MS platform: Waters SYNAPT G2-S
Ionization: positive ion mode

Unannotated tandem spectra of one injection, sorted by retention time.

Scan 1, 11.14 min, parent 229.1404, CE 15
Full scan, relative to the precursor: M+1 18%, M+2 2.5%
104.0482;78% 142.0553;46% 142.0809;33% 145.0758;37% 158.0984;69% 161.1124;85% 174.1443;35% 183.0892;41% 185.0996;44% 229.1393;100%

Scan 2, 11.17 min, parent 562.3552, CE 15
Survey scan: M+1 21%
106.9521;48% 190.9160;26% 232.9008;38% 254.0777;25% 353.3859;23% 397.2188;24% 425.6932;52% 441.1976;28% 522.2408;30% 562.3542;100%

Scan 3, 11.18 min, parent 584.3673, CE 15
235.1277;35% 383.1255;35% 386.9247;41% 433.3789;46% 436.1278;46% 497.3835;37% 541.5286;57% 550.3253;100% 554.3591;37% 564.9871;65%

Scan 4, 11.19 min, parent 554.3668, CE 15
112.8944;19% 136.0486;22% 200.8682;20% 226.9514;18% 284.8227;23% 367.8252;22% 437.8673;38% 523.5694;24% 554.3589;69% 554.3703;100%

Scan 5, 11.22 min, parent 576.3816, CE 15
166.9464;49% 220.0327;70% 224.0285;54% 288.9611;49% 304.1678;59% 316.7632;68% 406.3298;70% 443.1883;62% 503.3159;100% 533.3058;95%

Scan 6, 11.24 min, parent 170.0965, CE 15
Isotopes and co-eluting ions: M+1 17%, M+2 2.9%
107.9272;35% 116.9947;24% 125.8975;23% 152.0648;59% 157.8327;24% 158.0863;27% 159.8454;23% 164.8631;42% 170.0932;100% 170.1000;30%

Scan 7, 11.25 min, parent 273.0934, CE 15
124.0903;85% 160.1093;74% 164.1058;43% 171.1019;68% 186.0733;41% 187.1488;100% 192.1974;51% 193.0852;62% 197.1077;74% 216.1245;51%

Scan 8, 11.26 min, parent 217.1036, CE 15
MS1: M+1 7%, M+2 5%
103.0523;55% 123.0926;65% 144.0808;53% 147.0890;60% 149.1074;98% 160.0848;81% 162.1014;55% 174.0990;56% 190.0770;58% 202.0770;100%

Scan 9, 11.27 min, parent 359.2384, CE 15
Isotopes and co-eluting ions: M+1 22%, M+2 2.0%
195.0180;8% 210.9156;11% 271.1692;7% 288.1016;11% 313.6615;7% 319.0316;11% 321.1370;9% 329.9801;7% 330.0923;9% 359.2341;100%

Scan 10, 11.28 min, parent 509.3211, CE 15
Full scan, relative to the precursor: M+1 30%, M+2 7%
139.9166;40% 208.0316;100% 288.6806;32% 314.1442;32% 328.1807;36% 341.1714;42% 358.1433;52% 373.8639;38% 470.4108;28% 470.5600;56%

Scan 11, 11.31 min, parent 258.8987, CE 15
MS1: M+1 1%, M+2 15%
102.0408;49% 118.0700;44% 119.0504;58% 134.0738;84% 145.0768;100% 145.0925;70% 179.0835;53% 200.1055;53% 200.1181;40% 223.0984;60%

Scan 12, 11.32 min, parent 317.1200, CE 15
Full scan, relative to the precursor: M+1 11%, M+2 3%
164.1086;29% 165.0448;36% 172.1124;30% 174.0888;44% 178.0672;28% 254.9511;54% 270.1107;46% 277.1841;28% 317.1173;100% 317.1234;73%

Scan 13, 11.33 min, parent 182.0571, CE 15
115.0560;100% 124.0492;24% 141.0729;20% 147.0708;72% 160.0468;31% 163.1215;20% 168.0684;31% 170.0919;39%

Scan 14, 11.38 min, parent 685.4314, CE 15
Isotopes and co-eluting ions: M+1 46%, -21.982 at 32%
221.0881;4% 244.8911;3% 283.2825;4% 344.8782;5% 359.0308;3% 383.1448;2% 405.1143;4% 468.7930;3% 505.8430;2% 685.4289;100%

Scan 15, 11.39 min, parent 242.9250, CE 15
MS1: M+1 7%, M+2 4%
121.0765;43% 122.0598;100% 132.1051;32% 133.0777;47% 145.0771;43% 147.0922;32% 163.0963;26% 171.0905;24% 171.1960;24% 199.1196;29%

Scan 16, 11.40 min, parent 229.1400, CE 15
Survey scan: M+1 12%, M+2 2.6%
120.0443;43% 120.0785;43% 124.0875;100% 163.0988;45% 171.1022;49% 172.1119;67% 174.1008;73% 189.0753;49% 190.0924;45% 199.1317;49%

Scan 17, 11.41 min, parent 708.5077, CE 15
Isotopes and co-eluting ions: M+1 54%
382.7727;15% 383.1402;14% 439.2005;41% 440.2051;14% 495.2644;100% 495.3159;15% 551.3188;11% 553.3403;17% 607.3884;18% 663.4495;69%

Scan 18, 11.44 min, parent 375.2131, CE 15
158.0248;70% 177.2049;48% 204.8884;100% 213.1118;58% 240.9983;100% 245.1962;67% 247.0875;92% 273.9782;52% 315.0375;62% 368.1203;65%

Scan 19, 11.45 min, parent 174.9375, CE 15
107.0697;80% 121.0911;71% 133.0744;100% 136.0719;54% 136.0937;51% 141.0705;44% 144.0695;46% 144.1279;85% 149.1107;54% 161.0945;46%

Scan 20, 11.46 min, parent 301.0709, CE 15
121.0631;63% 127.1241;100% 142.0522;56% 206.0874;59% 212.2381;61% 217.1343;68% 244.1392;49% 245.0942;46% 270.1393;68% 286.1424;63%

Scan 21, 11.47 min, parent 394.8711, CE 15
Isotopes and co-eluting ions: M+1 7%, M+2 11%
175.0902;94% 192.9896;45% 262.9427;100% 323.2606;45% 350.3040;91% 357.1401;82% 380.1433;42%

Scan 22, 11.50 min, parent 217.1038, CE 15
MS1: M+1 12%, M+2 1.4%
109.0702;50% 126.0559;53% 134.0944;77% 147.0767;74% 150.0245;44% 150.0328;62% 159.0729;53% 159.0922;47% 163.8787;100% 174.1146;44%

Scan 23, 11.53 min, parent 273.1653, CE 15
110.0745;91% 114.0934;69% 148.1118;55% 159.0605;79% 175.0700;76% 180.0764;61% 191.0655;55% 197.1168;97% 202.0818;100% 273.1616;97%

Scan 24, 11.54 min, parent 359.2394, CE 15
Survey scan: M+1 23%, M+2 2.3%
102.0629;11% 122.9254;5% 123.0932;12% 164.1195;9% 182.9827;8% 269.3031;7% 313.1978;7% 314.2018;8% 348.8731;6% 359.2423;100%

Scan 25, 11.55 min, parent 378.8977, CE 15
198.9930;26% 231.1469;100% 277.1130;26%

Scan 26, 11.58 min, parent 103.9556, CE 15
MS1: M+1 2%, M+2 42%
102.2391;100%

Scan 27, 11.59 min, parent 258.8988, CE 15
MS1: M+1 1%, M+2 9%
138.1035;39% 149.1082;55% 161.0972;61% 175.0933;43% 188.1449;41% 205.1223;100% 219.1582;32% 227.1006;43% 233.1380;29% 246.7526;28%

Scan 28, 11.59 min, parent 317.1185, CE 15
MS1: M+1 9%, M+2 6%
136.0886;31% 145.0927;21% 162.0922;35% 183.0930;29% 203.1425;29% 243.1540;39% 256.1427;28% 264.2058;32% 302.2411;26% 317.1169;100%

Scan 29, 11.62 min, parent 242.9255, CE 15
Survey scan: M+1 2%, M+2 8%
117.0815;51% 122.0714;57% 132.8820;51% 145.1218;74% 172.1082;100% 179.1888;62% 199.0161;64% 206.1284;75% 209.8341;64% 222.8541;89%

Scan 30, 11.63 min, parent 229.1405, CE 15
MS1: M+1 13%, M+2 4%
108.8934;48% 130.0703;38% 133.0621;42% 133.0766;57% 142.0885;44% 167.0692;48% 172.0785;56% 189.9750;40% 216.9573;42% 229.1443;100%

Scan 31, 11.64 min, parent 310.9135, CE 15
157.0891;71% 158.0681;56% 186.1284;92% 228.1224;100% 241.1392;50% 254.1384;75% 262.7213;54% 267.0984;71% 268.2617;71% 282.0609;69%

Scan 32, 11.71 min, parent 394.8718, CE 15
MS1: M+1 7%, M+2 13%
105.0440;63% 152.9738;46% 167.1267;41% 262.7338;43% 265.0663;50% 350.2516;100% 357.1634;59% 363.0141;48% 363.1942;67% 383.2999;87%

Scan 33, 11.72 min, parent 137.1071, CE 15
121.0769;73% 137.1055;100% 137.1100;76%

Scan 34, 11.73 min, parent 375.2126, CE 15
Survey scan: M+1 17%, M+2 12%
209.1263;100% 217.2427;50% 268.8592;50% 353.3941;67% 368.2220;87%

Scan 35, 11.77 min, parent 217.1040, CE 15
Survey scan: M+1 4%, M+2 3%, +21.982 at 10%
103.0566;35% 108.0819;92% 155.0999;44% 162.1012;100% 174.0913;37% 177.1380;43% 186.1030;61% 202.0911;37% 205.1139;42% 209.8460;85%

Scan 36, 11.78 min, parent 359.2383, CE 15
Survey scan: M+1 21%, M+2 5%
201.0238;10% 233.1413;9% 289.7278;16% 308.3611;7% 313.1103;12% 315.1347;9% 336.7992;9% 352.2345;12% 354.9816;9% 359.2407;100%

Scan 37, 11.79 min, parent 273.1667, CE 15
116.0463;30% 131.0754;22% 148.1092;28% 148.1145;29% 151.0991;84% 163.0963;31% 174.1082;42% 189.0725;26% 236.0873;34% 273.1644;100%

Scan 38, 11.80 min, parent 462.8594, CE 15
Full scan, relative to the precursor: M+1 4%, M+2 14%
106.9488;49% 106.9533;58% 122.9265;100% 178.9747;46% 184.8886;49% 215.0065;54% 301.9967;41% 371.1736;63% 383.8085;51% 437.4879;66%

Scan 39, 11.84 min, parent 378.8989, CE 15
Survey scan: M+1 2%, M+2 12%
213.1257;57% 253.9833;60% 360.2325;97% 364.3073;100%

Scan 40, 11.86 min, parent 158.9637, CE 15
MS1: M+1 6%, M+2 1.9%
115.0549;76% 116.0627;100% 117.0543;48% 118.0662;76% 120.0648;55% 132.0672;45% 135.0655;61% 142.0646;58%

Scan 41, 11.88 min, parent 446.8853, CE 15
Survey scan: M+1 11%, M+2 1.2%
106.9510;66% 128.9338;54% 130.0737;94% 158.9226;57% 166.0632;100% 186.9191;74% 228.1362;91% 253.9507;51% 306.1710;77% 445.1541;77%

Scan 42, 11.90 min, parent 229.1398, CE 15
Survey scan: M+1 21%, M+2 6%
109.0747;39% 134.1727;45% 145.1030;47% 150.1039;47% 158.0924;43% 197.0930;49% 211.0554;65% 212.0791;47% 215.0876;63% 229.1402;100%

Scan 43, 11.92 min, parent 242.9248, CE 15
114.1401;54% 144.0833;76% 147.0762;48% 148.0899;85% 156.0858;100% 157.0903;59% 187.1233;59% 188.1389;50% 202.1347;59% 228.1213;65%

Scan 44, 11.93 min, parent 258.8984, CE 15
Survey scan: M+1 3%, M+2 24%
107.0595;79% 124.0734;47% 132.0834;50% 148.0769;77% 149.0415;69% 161.0679;100% 174.0666;47% 204.1499;93% 217.1407;77%

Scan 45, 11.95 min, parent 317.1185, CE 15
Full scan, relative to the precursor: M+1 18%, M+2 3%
122.8894;33% 128.9269;32% 200.1490;51% 216.9516;47% 248.9270;33% 263.0113;35% 299.8365;34% 306.9364;37% 307.7765;43% 317.1190;100%

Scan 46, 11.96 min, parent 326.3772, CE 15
108.9636;22% 128.1464;19% 149.1175;14% 184.0719;15% 212.1272;12% 238.9343;12% 286.0831;17% 300.7101;35% 326.3756;100%

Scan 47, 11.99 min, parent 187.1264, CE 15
104.0508;45% 116.0604;76% 117.0594;41% 120.0692;41% 121.0763;61% 122.0623;100% 123.0950;63% 132.0788;57% 150.0781;59% 172.0757;91%

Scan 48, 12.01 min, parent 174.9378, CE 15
105.0592;27% 107.0617;43% 108.0069;27% 111.0886;28% 135.0046;29% 136.0223;100% 149.1061;39% 159.1019;76% 160.0866;50% 161.0680;29%

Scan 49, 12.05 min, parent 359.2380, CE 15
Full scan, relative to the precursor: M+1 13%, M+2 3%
158.0946;8% 170.9736;8% 240.2663;5% 247.1201;7% 255.1568;6% 261.1649;6% 268.9574;6% 313.1745;5% 352.8100;9% 359.2391;100%

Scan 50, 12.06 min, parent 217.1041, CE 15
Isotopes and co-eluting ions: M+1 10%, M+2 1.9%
123.0761;50% 131.0628;100% 133.0656;59% 136.0210;55% 159.0918;52% 160.0856;64% 161.0930;57% 162.1013;59% 177.1137;50% 199.1009;50%

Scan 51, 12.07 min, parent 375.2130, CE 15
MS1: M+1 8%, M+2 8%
106.9532;95% 180.9842;87% 222.9796;79% 241.9986;100% 252.1101;64% 257.1716;46% 275.1735;67% 296.7456;49% 302.1898;90% 322.1569;72%

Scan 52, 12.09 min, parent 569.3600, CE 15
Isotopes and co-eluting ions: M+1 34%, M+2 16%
151.0789;21% 158.9668;13% 277.1020;11% 320.3176;15% 396.4101;15% 461.6888;12% 476.0056;13% 515.6038;11% 554.9097;15% 569.3592;100%

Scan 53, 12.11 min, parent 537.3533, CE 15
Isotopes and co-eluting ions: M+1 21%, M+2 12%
257.7542;58% 273.9942;56% 284.2969;64% 369.1158;98% 420.2344;89% 444.5145;67% 471.2311;71% 472.0352;69% 482.6816;64% 493.9062;100%

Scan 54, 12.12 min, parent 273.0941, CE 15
134.0970;78% 147.0789;51% 161.0814;39% 190.0962;39% 214.1220;43% 216.1018;45% 217.0783;71% 217.1440;41% 233.1212;39% 234.2455;100%

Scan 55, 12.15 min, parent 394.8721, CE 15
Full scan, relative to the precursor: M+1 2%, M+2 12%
122.9261;83% 134.0970;76% 193.1404;90% 243.2613;86% 261.1097;79% 293.1781;55% 303.1394;69% 308.1475;100% 349.2391;69%

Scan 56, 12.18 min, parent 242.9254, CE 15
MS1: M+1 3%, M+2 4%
129.0707;61% 143.0723;46% 145.0748;46% 148.0744;63% 154.9026;66% 157.0765;46% 165.0983;100% 169.0747;41% 185.1122;46% 228.0798;71%

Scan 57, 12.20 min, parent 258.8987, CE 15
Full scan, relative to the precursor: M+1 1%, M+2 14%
131.0850;46% 132.0706;27% 134.0940;30% 137.0951;37% 155.0755;32% 177.1054;25% 177.1408;51% 200.1281;32% 241.1749;30% 255.8747;100%

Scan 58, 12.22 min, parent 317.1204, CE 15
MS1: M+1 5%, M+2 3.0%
153.9560;44% 167.1515;38% 190.9095;41% 197.1260;36% 246.8377;51% 253.8511;34% 259.9494;38% 260.1258;42% 305.7516;37% 317.1215;100%

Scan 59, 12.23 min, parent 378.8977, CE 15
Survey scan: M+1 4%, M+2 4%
169.9926;85% 184.8858;40% 200.0384;31% 254.7850;46% 261.2281;58% 278.7847;50% 288.1585;38% 297.3580;100% 316.7073;48% 339.8777;40%

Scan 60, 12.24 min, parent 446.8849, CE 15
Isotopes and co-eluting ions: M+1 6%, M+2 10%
106.9495;78% 160.9007;65% 186.9149;37% 226.9444;69% 260.1094;51% 275.0864;29% 347.9633;38% 349.8575;57% 365.9359;46% 391.1391;100%

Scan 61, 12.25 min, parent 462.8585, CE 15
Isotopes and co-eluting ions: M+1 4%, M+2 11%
106.9506;51% 122.9259;100% 124.9221;78% 252.8284;40% 260.2034;71% 283.3264;38% 292.0718;42% 314.8164;36% 410.6735;38% 423.1035;62%

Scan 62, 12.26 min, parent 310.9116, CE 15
138.0522;100% 168.8047;79% 186.9133;100% 188.1191;97% 202.9928;85% 211.1384;94% 224.0680;64% 240.1415;48% 249.1375;61% 272.1646;58%

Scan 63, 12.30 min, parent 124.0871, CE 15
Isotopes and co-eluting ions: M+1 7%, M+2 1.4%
109.0771;28% 124.0851;39% 124.0885;100%

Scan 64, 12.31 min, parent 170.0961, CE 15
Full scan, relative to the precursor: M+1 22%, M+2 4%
130.0659;27% 130.0993;22% 144.0808;23% 153.0693;19% 157.0768;28% 158.0947;31% 170.0947;100%

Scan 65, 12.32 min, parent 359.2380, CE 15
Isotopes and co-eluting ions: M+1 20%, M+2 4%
122.9235;6% 175.9853;9% 224.0319;17% 280.1519;11% 359.2401;100%

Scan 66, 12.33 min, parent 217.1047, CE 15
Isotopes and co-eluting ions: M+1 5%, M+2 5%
117.0585;52% 122.0743;80% 150.0653;52% 156.0786;35% 159.0906;67% 162.1060;61% 175.1108;100% 176.1174;35% 189.1358;44% 200.1199;39%

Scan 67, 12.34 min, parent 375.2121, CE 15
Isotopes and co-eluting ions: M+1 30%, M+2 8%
115.0526;53% 146.0934;100% 159.0685;41% 170.9396;28% 275.1689;38% 331.8312;48% 338.1019;38% 375.2123;41%

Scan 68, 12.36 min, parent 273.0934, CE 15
112.1118;84% 148.1177;72% 152.0305;65% 180.0834;100% 181.0907;88% 189.0278;72% 209.9876;65% 211.0394;74% 234.8941;96% 254.1333;100%

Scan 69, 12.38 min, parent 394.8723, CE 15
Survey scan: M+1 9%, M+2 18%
176.8736;68% 193.0450;46% 201.9360;59% 240.9778;51% 251.1978;100% 270.1898;49% 303.9398;84% 342.3808;62% 346.2859;59% 365.2760;51%

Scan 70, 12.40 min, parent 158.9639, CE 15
130.0659;64% 131.0604;77% 131.0750;100% 134.0694;58% 143.0621;85% 143.0717;58% 144.0776;73%

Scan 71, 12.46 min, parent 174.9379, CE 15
117.0598;36% 118.0658;43% 131.0611;61% 135.0911;82% 136.0225;88% 137.0926;70% 148.0880;82% 159.0939;50% 160.0864;100% 160.1098;93%

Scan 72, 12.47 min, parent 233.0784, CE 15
111.0812;100% 130.0634;55% 147.1023;62% 164.1055;52% 174.1203;57% 176.1013;52% 190.1108;52% 191.1295;50% 203.1022;86% 206.1515;86%

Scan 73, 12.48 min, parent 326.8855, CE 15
122.9236;97% 190.9100;47% 208.7599;88% 223.1164;62% 243.1511;94% 257.1349;100% 270.1217;44% 271.1356;74% 274.0231;47% 283.1522;85%

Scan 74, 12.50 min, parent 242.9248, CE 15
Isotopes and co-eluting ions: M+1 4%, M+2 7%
109.0635;100% 128.0625;56% 131.0598;51% 145.0777;51% 146.0715;51% 160.0851;51% 188.0791;46% 190.1174;56% 216.0826;51% 220.8030;85%

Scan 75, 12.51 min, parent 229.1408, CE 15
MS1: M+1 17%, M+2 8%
145.0742;38% 156.0675;35% 158.0947;27% 173.0739;32% 173.1065;32% 175.0848;29% 180.0831;39% 189.1134;100% 229.1381;48% 229.1438;49%

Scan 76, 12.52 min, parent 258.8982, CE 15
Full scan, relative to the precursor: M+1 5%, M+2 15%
120.0821;91% 173.1109;46% 178.1084;89% 193.0795;100% 198.0940;51% 202.1223;66% 215.1195;66% 221.1366;77% 237.2049;63% 241.0783;57%

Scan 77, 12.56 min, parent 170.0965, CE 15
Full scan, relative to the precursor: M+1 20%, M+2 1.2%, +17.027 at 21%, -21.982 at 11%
115.0527;24% 128.0623;47% 128.1437;28% 130.0113;28% 141.0694;25% 151.0500;35% 152.0584;41% 158.0977;52% 170.0950;100% 170.1003;36%

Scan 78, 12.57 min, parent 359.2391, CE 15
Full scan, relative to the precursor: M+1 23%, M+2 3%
144.9979;6% 212.1046;5% 226.9125;4% 247.0788;4% 268.3034;4% 269.3032;9% 273.1215;4% 316.1416;4% 343.0866;5% 359.2396;100%

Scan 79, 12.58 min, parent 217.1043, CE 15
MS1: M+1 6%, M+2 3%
109.0475;74% 120.0787;86% 131.0600;83% 158.0681;80% 159.0817;94% 161.1346;56% 162.0905;71% 163.0825;83% 165.0561;100% 175.1339;86%

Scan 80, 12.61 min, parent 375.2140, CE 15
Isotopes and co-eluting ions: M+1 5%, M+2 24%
182.0954;45% 196.1091;61% 208.1427;97% 209.1264;100% 290.1642;48% 302.1825;52% 303.1671;74% 303.1916;74% 375.2092;47% 375.2156;79%

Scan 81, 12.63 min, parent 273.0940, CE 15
178.1908;52% 182.8608;65% 193.1390;58% 220.1399;100% 241.1648;62% 252.9362;62% 257.2996;65% 266.8632;58% 268.8795;55% 273.0918;77%

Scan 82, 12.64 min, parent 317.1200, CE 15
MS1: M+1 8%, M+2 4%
105.0681;17% 115.0550;22% 130.9673;14% 142.0529;17% 201.0207;30% 252.9084;30% 278.9680;26% 282.0688;16% 295.0879;14% 317.1236;100%

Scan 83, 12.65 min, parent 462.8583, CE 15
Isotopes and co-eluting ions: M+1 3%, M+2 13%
122.9226;34% 124.9209;44% 135.1165;31% 190.9101;63% 242.9227;37% 269.0551;61% 282.1602;51% 311.0858;31% 391.1541;100% 443.4375;32%

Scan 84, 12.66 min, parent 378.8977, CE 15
155.9637;73% 172.0682;76% 186.9209;64% 198.1259;45% 200.1200;61% 200.9293;55% 238.9481;45% 279.0904;48% 332.1738;100% 341.4187;70%

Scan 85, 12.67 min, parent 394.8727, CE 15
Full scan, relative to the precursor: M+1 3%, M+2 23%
103.0523;48% 122.9257;33% 139.0142;48% 158.9615;100% 274.1176;29% 277.0355;36% 305.8732;31% 331.1867;31% 363.3267;38% 381.8972;45%

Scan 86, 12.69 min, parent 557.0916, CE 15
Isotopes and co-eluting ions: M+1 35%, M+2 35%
287.7957;27% 308.8954;22% 329.6554;23% 355.3593;27% 363.9780;24% 455.4819;30% 471.8946;23% 512.2328;32% 526.5219;29% 557.0894;100%

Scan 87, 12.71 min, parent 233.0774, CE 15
106.0632;70% 132.9645;35% 160.0881;57% 174.0671;42% 174.0820;87% 174.1230;100% 175.1309;45% 190.1348;60% 191.0973;70% 193.1095;70%

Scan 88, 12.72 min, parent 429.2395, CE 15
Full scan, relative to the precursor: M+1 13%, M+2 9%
186.9103;16% 206.1095;12% 250.0111;12% 292.3200;14% 299.2200;15% 303.7707;14% 311.2943;100% 312.2954;26% 328.0204;16% 365.1338;17%

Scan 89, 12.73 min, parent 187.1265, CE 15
106.0643;43% 120.0788;51% 121.0769;100% 131.0582;28% 131.0749;55% 133.0771;47% 134.0971;62% 162.0988;32% 173.0979;58% 175.0701;40%

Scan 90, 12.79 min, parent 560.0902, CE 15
135.0011;100% 164.0074;94% 174.9370;64% 222.9974;58% 242.0030;61% 247.0511;65% 340.9895;81% 507.1146;55% 510.6958;65% 521.3212;87%

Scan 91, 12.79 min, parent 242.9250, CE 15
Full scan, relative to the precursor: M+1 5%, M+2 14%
124.0897;85% 144.0806;47% 148.0869;53% 154.0671;58% 159.0887;41% 177.0999;67% 186.1340;100% 187.1227;43% 200.1882;45% 203.0738;98%

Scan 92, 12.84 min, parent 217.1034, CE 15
121.0745;50% 125.0820;65% 128.0629;63% 131.0571;52% 133.0664;100% 136.0910;54% 142.0675;80% 160.1131;72% 183.0742;63% 189.1052;52%

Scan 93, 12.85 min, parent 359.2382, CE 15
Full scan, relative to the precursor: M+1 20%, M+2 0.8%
122.9257;3% 160.0600;9% 193.0982;3% 230.9072;4% 248.9407;3% 287.1458;7% 313.1971;4% 313.2111;4% 332.0779;3% 359.2376;100%

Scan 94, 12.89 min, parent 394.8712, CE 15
128.1338;61% 219.0643;51% 260.8030;55% 281.1687;55% 282.8363;82% 309.7161;55% 337.1500;45% 345.0679;69% 383.4485;67% 385.3912;100%

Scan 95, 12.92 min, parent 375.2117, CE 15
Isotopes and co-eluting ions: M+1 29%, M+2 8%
147.0784;29% 163.0870;40% 182.0922;100% 187.0276;38% 189.0272;33% 195.9950;50% 209.1250;33% 298.2458;55% 335.2198;38% 338.3725;41%

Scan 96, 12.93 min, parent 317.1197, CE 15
123.1155;53% 131.0859;61% 177.1423;81% 213.0808;53% 263.1052;100% 275.2551;39% 301.1434;42% 317.1209;42%

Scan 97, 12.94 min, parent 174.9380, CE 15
119.0722;43% 130.0634;24% 132.0781;64% 132.0831;90% 134.0721;86% 144.0815;100% 149.0928;25% 159.0927;43% 161.0964;67% 162.0876;42%

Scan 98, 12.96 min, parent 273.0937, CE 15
119.0636;68% 126.1254;61% 138.0764;55% 161.8521;50% 187.1237;62% 195.8148;61% 237.1497;55% 248.7871;93% 266.9624;75% 267.7848;100%

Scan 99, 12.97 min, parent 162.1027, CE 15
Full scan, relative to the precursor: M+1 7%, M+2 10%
107.0593;49% 119.0136;44% 123.0907;43% 135.0894;49% 147.0789;51% 147.0891;59% 148.0363;38% 150.0237;36% 162.1001;100%

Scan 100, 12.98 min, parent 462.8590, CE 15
158.9620;90% 169.9663;61% 171.0831;90% 268.8589;95% 277.1033;68% 324.0660;100% 324.0837;93% 333.7055;61% 355.4006;85% 359.8450;80%
